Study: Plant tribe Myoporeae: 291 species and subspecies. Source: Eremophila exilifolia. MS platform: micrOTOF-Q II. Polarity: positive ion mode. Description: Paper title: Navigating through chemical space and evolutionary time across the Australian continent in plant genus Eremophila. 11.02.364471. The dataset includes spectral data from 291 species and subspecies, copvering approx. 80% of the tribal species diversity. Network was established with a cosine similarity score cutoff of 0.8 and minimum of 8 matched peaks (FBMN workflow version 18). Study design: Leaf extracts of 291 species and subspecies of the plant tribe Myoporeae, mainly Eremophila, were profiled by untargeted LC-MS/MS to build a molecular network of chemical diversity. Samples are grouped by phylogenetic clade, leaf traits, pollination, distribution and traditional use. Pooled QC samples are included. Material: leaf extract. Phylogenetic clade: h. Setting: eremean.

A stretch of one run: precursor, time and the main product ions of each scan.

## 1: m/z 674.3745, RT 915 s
m/z 135.0854 I 57
m/z 243.1656 I 68
m/z 271.1304 I 213
m/z 289.1435 I 681
m/z 290.1456 I 129
m/z 307.1535 I 1000
m/z 308.1561 I 281
m/z 309.1610 I 59
m/z 315.1980 I 120
m/z 316.2018 I 62
m/z 333.2033 I 395
m/z 334.2125 I 127
m/z 621.3267 I 71
m/z 622.3300 I 56

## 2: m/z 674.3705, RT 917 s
m/z 205.0839 I 52
m/z 253.1203 I 64
m/z 271.1345 I 239
m/z 289.1415 I 610
m/z 290.1450 I 244
m/z 290.1921 I 99
m/z 297.1859 I 53
m/z 307.1524 I 1000
m/z 308.1557 I 189
m/z 309.2037 I 62
m/z 315.1933 I 141
m/z 333.2080 I 365
m/z 334.2040 I 124
m/z 621.3347 I 69

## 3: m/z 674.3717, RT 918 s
m/z 177.0956 I 76
m/z 205.0883 I 108
m/z 223.0972 I 78
m/z 261.1411 I 82
m/z 271.1283 I 176
m/z 289.1442 I 589
m/z 290.1516 I 168
m/z 307.1533 I 1000
m/z 308.1542 I 142
m/z 316.1987 I 79
m/z 331.2224 I 69
m/z 333.2050 I 356
m/z 334.2038 I 207
m/z 639.3285 I 89

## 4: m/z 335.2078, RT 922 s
m/z 81.0696 I 896
m/z 95.0853 I 464
m/z 107.0857 I 510
m/z 109.0640 I 638
m/z 109.0996 I 923
m/z 123.1170 I 1000
m/z 145.1022 I 387
m/z 161.1320 I 812
m/z 163.0759 I 443
m/z 171.1176 I 537
m/z 189.1271 I 792
m/z 203.1071 I 411
m/z 217.1207 I 735
m/z 299.1976 I 522

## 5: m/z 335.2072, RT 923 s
m/z 81.0700 I 688
m/z 95.0848 I 956
m/z 105.0711 I 371
m/z 109.0638 I 596
m/z 109.0994 I 902
m/z 123.1155 I 1000
m/z 161.1318 I 846
m/z 163.0775 I 400
m/z 171.1164 I 806
m/z 189.1270 I 797
m/z 203.1082 I 394
m/z 217.1222 I 780
m/z 281.1910 I 395
m/z 299.2001 I 708

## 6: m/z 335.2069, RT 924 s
m/z 81.0698 I 898
m/z 95.0851 I 619
m/z 107.0856 I 334
m/z 109.0651 I 543
m/z 109.1009 I 922
m/z 123.1162 I 1000
m/z 161.1317 I 952
m/z 163.0756 I 689
m/z 171.1152 I 741
m/z 189.1263 I 796
m/z 203.1071 I 384
m/z 217.1217 I 751
m/z 281.1897 I 457
m/z 299.1995 I 635

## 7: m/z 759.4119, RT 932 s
m/z 233.1048 I 88
m/z 275.1545 I 89
m/z 287.1967 I 101
m/z 297.1850 I 157
m/z 303.1919 I 127
m/z 313.1816 I 240
m/z 315.2001 I 254
m/z 331.1949 I 698
m/z 332.1795 I 111
m/z 332.2083 I 172
m/z 333.2058 I 374
m/z 349.2023 I 1000
m/z 350.2046 I 89
m/z 351.2105 I 90

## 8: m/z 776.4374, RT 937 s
m/z 249.1061 I 44
m/z 297.1813 I 57
m/z 303.2130 I 67
m/z 313.1832 I 87
m/z 315.1925 I 118
m/z 329.1768 I 48
m/z 331.1920 I 323
m/z 332.1898 I 87
m/z 333.2062 I 219
m/z 333.2507 I 142
m/z 349.2018 I 1000
m/z 350.2013 I 241
m/z 367.2040 I 165
m/z 368.2169 I 58

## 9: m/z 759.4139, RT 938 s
m/z 135.1132 I 52
m/z 285.1804 I 62
m/z 297.1853 I 76
m/z 303.1959 I 151
m/z 313.1794 I 218
m/z 314.1842 I 59
m/z 315.1965 I 77
m/z 331.1920 I 623
m/z 332.1945 I 167
m/z 333.2027 I 221
m/z 334.2085 I 70
m/z 349.1991 I 1000
m/z 350.2053 I 211
m/z 367.2171 I 93

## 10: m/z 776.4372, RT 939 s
m/z 285.1948 I 91
m/z 295.1681 I 54
m/z 303.1956 I 102
m/z 313.1839 I 179
m/z 315.1911 I 118
m/z 329.1927 I 50
m/z 331.1915 I 544
m/z 332.1938 I 87
m/z 333.2020 I 256
m/z 349.2018 I 1000
m/z 350.2065 I 179
m/z 367.2126 I 261
m/z 368.2133 I 88
m/z 409.2076 I 65

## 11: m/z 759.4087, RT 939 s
m/z 285.1836 I 74
m/z 295.1701 I 72
m/z 303.1942 I 153
m/z 313.1815 I 222
m/z 314.1833 I 94
m/z 315.2013 I 106
m/z 331.1902 I 638
m/z 332.1929 I 137
m/z 333.2032 I 198
m/z 334.2060 I 59
m/z 349.2010 I 1000
m/z 350.2041 I 205
m/z 351.2074 I 53
m/z 367.2113 I 129

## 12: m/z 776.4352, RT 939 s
m/z 233.1175 I 72
m/z 285.1888 I 79
m/z 297.1830 I 78
m/z 303.1944 I 122
m/z 313.1776 I 306
m/z 315.1958 I 162
m/z 331.1911 I 577
m/z 332.1948 I 148
m/z 333.2053 I 319
m/z 334.2072 I 69
m/z 349.1999 I 1000
m/z 349.3075 I 69
m/z 350.2004 I 334
m/z 367.2055 I 196

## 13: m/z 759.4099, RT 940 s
m/z 285.1842 I 85
m/z 295.1727 I 103
m/z 297.1807 I 64
m/z 303.1950 I 126
m/z 304.1995 I 58
m/z 313.1797 I 270
m/z 314.1806 I 88
m/z 315.1962 I 101
m/z 331.1895 I 730
m/z 332.1913 I 146
m/z 333.2088 I 283
m/z 349.1996 I 1000
m/z 350.2080 I 222
m/z 367.2092 I 143

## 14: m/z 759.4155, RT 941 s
m/z 233.1243 I 70
m/z 285.1797 I 94
m/z 295.1700 I 96
m/z 303.1924 I 123
m/z 313.1821 I 300
m/z 314.1778 I 82
m/z 315.1935 I 164
m/z 331.1894 I 770
m/z 332.1927 I 190
m/z 333.2019 I 256
m/z 334.2109 I 64
m/z 349.2019 I 1000
m/z 350.2030 I 186
m/z 367.2073 I 89

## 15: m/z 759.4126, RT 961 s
m/z 285.1781 I 105
m/z 291.1564 I 98
m/z 295.1678 I 140
m/z 297.1910 I 226
m/z 303.1878 I 112
m/z 313.1770 I 407
m/z 314.1826 I 140
m/z 315.1947 I 340
m/z 331.1914 I 1000
m/z 332.1918 I 217
m/z 333.2067 I 390
m/z 334.2061 I 101
m/z 349.1981 I 808
m/z 350.2010 I 134

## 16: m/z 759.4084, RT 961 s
m/z 267.1717 I 103
m/z 285.1853 I 118
m/z 295.1746 I 137
m/z 297.1862 I 282
m/z 313.1755 I 474
m/z 315.1917 I 289
m/z 317.2114 I 104
m/z 331.1891 I 1000
m/z 332.1946 I 154
m/z 333.2047 I 246
m/z 349.2005 I 829
m/z 350.2029 I 275
m/z 391.2086 I 122
m/z 393.2174 I 105

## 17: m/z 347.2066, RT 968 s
m/z 91.0505 I 168
m/z 93.0696 I 150
m/z 107.0848 I 1000
m/z 109.0644 I 225
m/z 109.0980 I 131
m/z 121.1002 I 103
m/z 131.0848 I 107
m/z 135.1170 I 245
m/z 136.1167 I 112
m/z 145.1011 I 123
m/z 147.1135 I 127
m/z 159.1113 I 269
m/z 187.1426 I 123
m/z 269.1893 I 111

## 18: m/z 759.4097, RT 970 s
m/z 285.1847 I 96
m/z 295.1722 I 133
m/z 297.1820 I 235
m/z 313.1779 I 320
m/z 314.1779 I 133
m/z 315.1948 I 341
m/z 331.1908 I 641
m/z 332.1974 I 115
m/z 333.2078 I 164
m/z 349.2020 I 1000
m/z 350.2036 I 213
m/z 351.2144 I 121
m/z 663.3852 I 121
m/z 681.3900 I 112

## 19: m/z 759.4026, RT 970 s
m/z 285.1839 I 84
m/z 295.1701 I 150
m/z 297.1836 I 285
m/z 298.1874 I 117
m/z 313.1786 I 355
m/z 314.1814 I 116
m/z 315.1942 I 296
m/z 331.1862 I 607
m/z 332.1885 I 161
m/z 333.2007 I 164
m/z 349.1997 I 1000
m/z 350.2031 I 190
m/z 663.3907 I 81
m/z 681.3926 I 130

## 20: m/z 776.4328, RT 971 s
m/z 295.1613 I 90
m/z 297.1823 I 209
m/z 299.2223 I 89
m/z 313.1768 I 242
m/z 315.2061 I 256
m/z 331.1927 I 288
m/z 332.1914 I 87
m/z 333.1992 I 192
m/z 349.1989 I 1000
m/z 350.2035 I 113
m/z 351.2084 I 78
m/z 663.3824 I 99
m/z 681.4150 I 149
m/z 699.4299 I 81

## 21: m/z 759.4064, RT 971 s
m/z 123.0787 I 74
m/z 269.1896 I 63
m/z 295.1715 I 113
m/z 297.1834 I 266
m/z 313.1775 I 271
m/z 315.1926 I 309
m/z 316.2014 I 116
m/z 331.1873 I 567
m/z 332.1934 I 143
m/z 333.2063 I 105
m/z 349.1981 I 1000
m/z 350.2026 I 176
m/z 663.3860 I 73
m/z 681.3953 I 75

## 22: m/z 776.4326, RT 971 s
m/z 295.1694 I 137
m/z 296.1491 I 85
m/z 297.1871 I 274
m/z 313.1823 I 143
m/z 315.1972 I 322
m/z 331.1883 I 577
m/z 333.2068 I 144
m/z 349.1978 I 1000
m/z 350.1985 I 378
m/z 663.3854 I 135
m/z 681.3905 I 307
m/z 682.4235 I 90
m/z 683.3723 I 94
m/z 741.4040 I 103

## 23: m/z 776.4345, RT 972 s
m/z 297.1784 I 255
m/z 313.1731 I 110
m/z 313.1959 I 107
m/z 315.1949 I 377
m/z 316.1948 I 89
m/z 331.1895 I 409
m/z 332.2196 I 95
m/z 333.2060 I 153
m/z 349.1991 I 1000
m/z 350.2052 I 233
m/z 663.3832 I 133
m/z 681.3939 I 162
m/z 682.3990 I 145
m/z 741.4106 I 98

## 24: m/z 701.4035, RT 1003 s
m/z 135.1165 I 81
m/z 145.1039 I 71
m/z 188.1459 I 64
m/z 219.1573 I 68
m/z 227.1358 I 56
m/z 287.2077 I 120
m/z 297.1839 I 194
m/z 299.1820 I 59
m/z 315.2023 I 345
m/z 316.1894 I 223
m/z 333.2042 I 1000
m/z 334.2085 I 223
m/z 351.2167 I 562
m/z 352.2228 I 123

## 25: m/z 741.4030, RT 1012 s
m/z 159.1224 I 83
m/z 233.1225 I 80
m/z 277.1554 I 123
m/z 285.1917 I 119
m/z 295.1908 I 127
m/z 297.1855 I 78
m/z 313.1758 I 354
m/z 314.1842 I 78
m/z 315.1919 I 81
m/z 331.1898 I 1000
m/z 332.1906 I 265
m/z 333.2027 I 132
m/z 349.2018 I 261
m/z 373.2303 I 89

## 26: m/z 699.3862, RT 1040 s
m/z 287.1956 I 153
m/z 295.1673 I 264
m/z 297.1828 I 417
m/z 298.2065 I 147
m/z 313.1761 I 631
m/z 314.1761 I 232
m/z 315.1957 I 475
m/z 331.1891 I 1000
m/z 332.1969 I 220
m/z 333.2043 I 928
m/z 334.2047 I 313
m/z 335.2058 I 151
m/z 349.2047 I 259
m/z 367.2170 I 124

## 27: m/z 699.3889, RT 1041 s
m/z 135.1152 I 121
m/z 287.1953 I 106
m/z 295.1656 I 212
m/z 297.1850 I 314
m/z 298.1896 I 117
m/z 313.1768 I 676
m/z 314.1821 I 268
m/z 315.1952 I 509
m/z 316.2022 I 113
m/z 331.1889 I 894
m/z 332.1945 I 153
m/z 333.2061 I 1000
m/z 334.2066 I 259
m/z 349.1911 I 421

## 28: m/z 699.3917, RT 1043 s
m/z 135.1142 I 111
m/z 269.1904 I 122
m/z 295.1658 I 144
m/z 297.1847 I 423
m/z 313.1815 I 620
m/z 314.1842 I 234
m/z 315.1982 I 463
m/z 316.1996 I 103
m/z 331.1874 I 925
m/z 332.1970 I 194
m/z 333.2056 I 1000
m/z 334.2051 I 338
m/z 349.2008 I 281
m/z 350.2033 I 134

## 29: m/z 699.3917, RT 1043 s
m/z 95.0811 I 94
m/z 287.1997 I 205
m/z 295.1672 I 169
m/z 297.1848 I 212
m/z 298.1832 I 146
m/z 313.1800 I 442
m/z 314.1792 I 108
m/z 315.1916 I 256
m/z 329.1609 I 82
m/z 331.1866 I 1000
m/z 332.1877 I 240
m/z 333.2018 I 772
m/z 334.1950 I 96
m/z 349.2115 I 219

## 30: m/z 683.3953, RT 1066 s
m/z 135.1167 I 167
m/z 177.0862 I 73
m/z 187.1364 I 71
m/z 189.1262 I 63
m/z 269.1902 I 95
m/z 287.1954 I 81
m/z 297.1853 I 253
m/z 298.1998 I 99
m/z 313.1678 I 94
m/z 315.1923 I 401
m/z 333.2071 I 1000
m/z 334.2083 I 177
m/z 335.2375 I 74
m/z 665.4693 I 73

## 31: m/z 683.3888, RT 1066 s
m/z 131.0952 I 59
m/z 135.1181 I 124
m/z 181.0898 I 65
m/z 269.1906 I 87
m/z 279.1708 I 90
m/z 287.2073 I 134
m/z 297.1870 I 229
m/z 313.1806 I 75
m/z 315.1939 I 369
m/z 316.2060 I 64
m/z 333.1423 I 64
m/z 333.2038 I 1000
m/z 334.2059 I 172
m/z 629.3696 I 60

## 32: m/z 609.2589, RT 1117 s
m/z 232.1621 I 52
m/z 427.2798 I 64
m/z 591.2708 I 52
m/z 591.3559 I 52
m/z 609.2663 I 1000

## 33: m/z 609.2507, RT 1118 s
m/z 359.1646 I 1000
m/z 591.2503 I 948

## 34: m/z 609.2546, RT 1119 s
m/z 519.2018 I 1000
m/z 591.3120 I 667

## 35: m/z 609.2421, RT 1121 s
m/z 283.2053 I 1000

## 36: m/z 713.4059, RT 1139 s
m/z 195.1031 I 223
m/z 269.1907 I 206
m/z 295.1665 I 230
m/z 297.1827 I 474
m/z 313.1805 I 1000
m/z 314.1804 I 177
m/z 315.1943 I 467
m/z 331.1914 I 726
m/z 332.1968 I 187
m/z 333.2045 I 966
m/z 334.2011 I 179
m/z 345.2032 I 525
m/z 346.2115 I 198
m/z 363.2133 I 703

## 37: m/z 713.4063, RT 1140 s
m/z 195.1001 I 124
m/z 285.1852 I 149
m/z 295.1718 I 167
m/z 297.1825 I 600
m/z 313.1806 I 915
m/z 314.1873 I 269
m/z 315.1934 I 466
m/z 331.1895 I 733
m/z 332.1971 I 184
m/z 333.2064 I 1000
m/z 334.2025 I 249
m/z 345.2061 I 393
m/z 363.2201 I 570
m/z 381.2301 I 271

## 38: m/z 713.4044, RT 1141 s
m/z 195.1041 I 188
m/z 285.1815 I 212
m/z 295.1722 I 237
m/z 297.1800 I 490
m/z 313.1768 I 1000
m/z 314.1824 I 287
m/z 315.1936 I 509
m/z 331.1860 I 930
m/z 333.2066 I 872
m/z 334.2061 I 218
m/z 345.2034 I 475
m/z 363.2165 I 645
m/z 364.2206 I 221
m/z 381.2240 I 297

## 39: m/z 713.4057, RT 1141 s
m/z 195.0989 I 197
m/z 295.1665 I 303
m/z 297.1870 I 412
m/z 313.1802 I 1000
m/z 314.1851 I 331
m/z 315.1958 I 458
m/z 331.1897 I 841
m/z 332.1973 I 199
m/z 333.2099 I 938
m/z 334.2109 I 234
m/z 345.2061 I 541
m/z 346.2133 I 129
m/z 363.2166 I 857
m/z 381.2237 I 216

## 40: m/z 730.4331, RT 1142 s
m/z 295.1695 I 151
m/z 297.1873 I 326
m/z 313.1808 I 651
m/z 314.1837 I 171
m/z 315.1962 I 309
m/z 331.1897 I 546
m/z 332.1988 I 181
m/z 333.2060 I 1000
m/z 334.2101 I 204
m/z 345.2032 I 304
m/z 349.2105 I 173
m/z 363.2184 I 592
m/z 364.2240 I 139
m/z 381.2241 I 276

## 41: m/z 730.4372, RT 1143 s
m/z 295.1715 I 250
m/z 297.1842 I 250
m/z 313.1804 I 701
m/z 315.1976 I 785
m/z 331.1872 I 793
m/z 332.1904 I 201
m/z 333.2033 I 1000
m/z 334.2139 I 238
m/z 345.2078 I 589
m/z 346.2035 I 205
m/z 349.2004 I 207
m/z 363.2148 I 820
m/z 364.2275 I 174
m/z 381.2193 I 416

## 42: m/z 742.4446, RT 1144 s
m/z 109.0649 I 48
m/z 135.1152 I 107
m/z 227.1436 I 51
m/z 227.1797 I 48
m/z 280.1854 I 46
m/z 287.1736 I 43
m/z 291.2062 I 45
m/z 297.1843 I 211
m/z 313.1780 I 49
m/z 315.1911 I 329
m/z 316.2026 I 74
m/z 333.2076 I 1000
m/z 334.2087 I 237
m/z 647.3865 I 61

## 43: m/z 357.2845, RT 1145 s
m/z 57.0339 I 59
m/z 69.0702 I 58
m/z 97.0632 I 56
m/z 97.1010 I 129
m/z 107.0845 I 79
m/z 117.0541 I 1000
m/z 117.1051 I 49
m/z 118.0615 I 106
m/z 121.0989 I 52
m/z 135.1191 I 60
m/z 245.2220 I 60
m/z 247.2295 I 52

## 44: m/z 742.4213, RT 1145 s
m/z 135.1272 I 62
m/z 197.1830 I 52
m/z 217.1456 I 66
m/z 223.1521 I 52
m/z 267.1562 I 85
m/z 297.1854 I 179
m/z 298.1757 I 57
m/z 315.1945 I 252
m/z 316.1964 I 69
m/z 317.2129 I 60
m/z 317.2767 I 49
m/z 333.2059 I 1000
m/z 334.2070 I 134
m/z 335.2235 I 54

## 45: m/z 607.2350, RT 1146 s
m/z 580.2587 I 1000

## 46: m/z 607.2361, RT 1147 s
m/z 541.0533 I 389
m/z 547.2227 I 770
m/z 579.2482 I 1000
m/z 587.3996 I 374

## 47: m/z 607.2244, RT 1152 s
m/z 519.2515 I 379
m/z 547.2353 I 1000
m/z 548.2462 I 484
m/z 579.2617 I 716
m/z 579.3283 I 284
m/z 580.2690 I 374

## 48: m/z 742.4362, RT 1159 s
m/z 107.0949 I 54
m/z 109.1012 I 72
m/z 147.1117 I 62
m/z 175.0883 I 60
m/z 287.2040 I 54
m/z 297.1880 I 250
m/z 298.1893 I 72
m/z 315.1880 I 270
m/z 316.1898 I 57
m/z 333.2040 I 1000
m/z 333.3092 I 69
m/z 333.3524 I 70
m/z 334.2085 I 188
m/z 335.2162 I 103

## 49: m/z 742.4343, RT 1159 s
m/z 81.0709 I 51
m/z 93.0699 I 58
m/z 205.1184 I 74
m/z 241.1889 I 57
m/z 287.2125 I 51
m/z 297.1812 I 155
m/z 299.2194 I 92
m/z 315.1929 I 258
m/z 316.1970 I 69
m/z 317.2010 I 104
m/z 331.2009 I 53
m/z 333.2053 I 1000
m/z 334.2122 I 196
m/z 335.2068 I 85

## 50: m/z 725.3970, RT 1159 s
m/z 109.0981 I 67
m/z 135.1192 I 78
m/z 201.1337 I 65
m/z 269.1884 I 65
m/z 287.1988 I 135
m/z 297.1903 I 180
m/z 298.1850 I 75
m/z 315.1932 I 291
m/z 333.2047 I 1000
m/z 334.2056 I 188
m/z 334.2618 I 88
m/z 350.1888 I 57
m/z 400.2556 I 82
m/z 468.4217 I 65

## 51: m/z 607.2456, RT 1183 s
m/z 547.2347 I 142
m/z 548.2379 I 101
m/z 579.2601 I 31
m/z 589.2176 I 26
m/z 589.3430 I 27
m/z 607.2489 I 1000

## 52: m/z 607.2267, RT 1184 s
m/z 537.4179 I 181
m/z 547.2253 I 1000
m/z 548.2402 I 328
m/z 579.2461 I 159

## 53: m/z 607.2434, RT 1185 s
m/z 547.2325 I 141
m/z 548.2213 I 131
m/z 579.3248 I 28
m/z 607.2497 I 1000

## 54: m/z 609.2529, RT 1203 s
m/z 189.1111 I 514
m/z 271.1460 I 514
m/z 531.2169 I 605
m/z 547.5240 I 449
m/z 577.2480 I 605
m/z 591.2609 I 1000
m/z 607.2598 I 752

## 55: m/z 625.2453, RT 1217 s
m/z 538.2537 I 940
m/z 539.2565 I 391
m/z 565.2402 I 1000
m/z 567.2582 I 482
m/z 581.2753 I 614
m/z 582.2556 I 428
m/z 582.3857 I 446
m/z 607.2646 I 343
m/z 608.2451 I 705
m/z 608.3513 I 295

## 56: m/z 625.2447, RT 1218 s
m/z 503.2802 I 254
m/z 521.2671 I 295
m/z 538.2515 I 1000
m/z 539.2393 I 274
m/z 539.2963 I 337
m/z 565.2443 I 632
m/z 566.2507 I 532
m/z 567.2455 I 229
m/z 581.2635 I 542
m/z 582.2863 I 267
m/z 594.2889 I 188
m/z 607.2675 I 514
m/z 608.2554 I 278
m/z 609.2484 I 198

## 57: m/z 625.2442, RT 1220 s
m/z 466.2357 I 253
m/z 521.2546 I 239
m/z 538.2528 I 1000
m/z 539.2502 I 384
m/z 539.3034 I 298
m/z 565.2380 I 509
m/z 566.2466 I 554
m/z 567.2430 I 218
m/z 581.2764 I 332
m/z 581.3443 I 384
m/z 582.2651 I 332
m/z 607.2571 I 509
m/z 608.2557 I 730
m/z 608.3537 I 253

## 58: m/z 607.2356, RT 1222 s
m/z 277.2114 I 1000
m/z 297.1824 I 569
m/z 298.1976 I 596
m/z 315.2408 I 569
m/z 343.2525 I 679
m/z 490.4164 I 486
m/z 547.2331 I 954
m/z 548.2172 I 541

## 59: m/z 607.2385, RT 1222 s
m/z 243.2392 I 788
m/z 277.2245 I 788
m/z 295.2263 I 803
m/z 547.2399 I 924
m/z 570.7609 I 1000
m/z 591.3842 I 833

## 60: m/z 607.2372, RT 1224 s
m/z 209.1055 I 541
m/z 247.1410 I 551
m/z 313.2645 I 694
m/z 383.2785 I 520
m/z 544.8638 I 571
m/z 547.2358 I 1000
m/z 548.2432 I 806
m/z 571.4505 I 633
m/z 591.3862 I 663
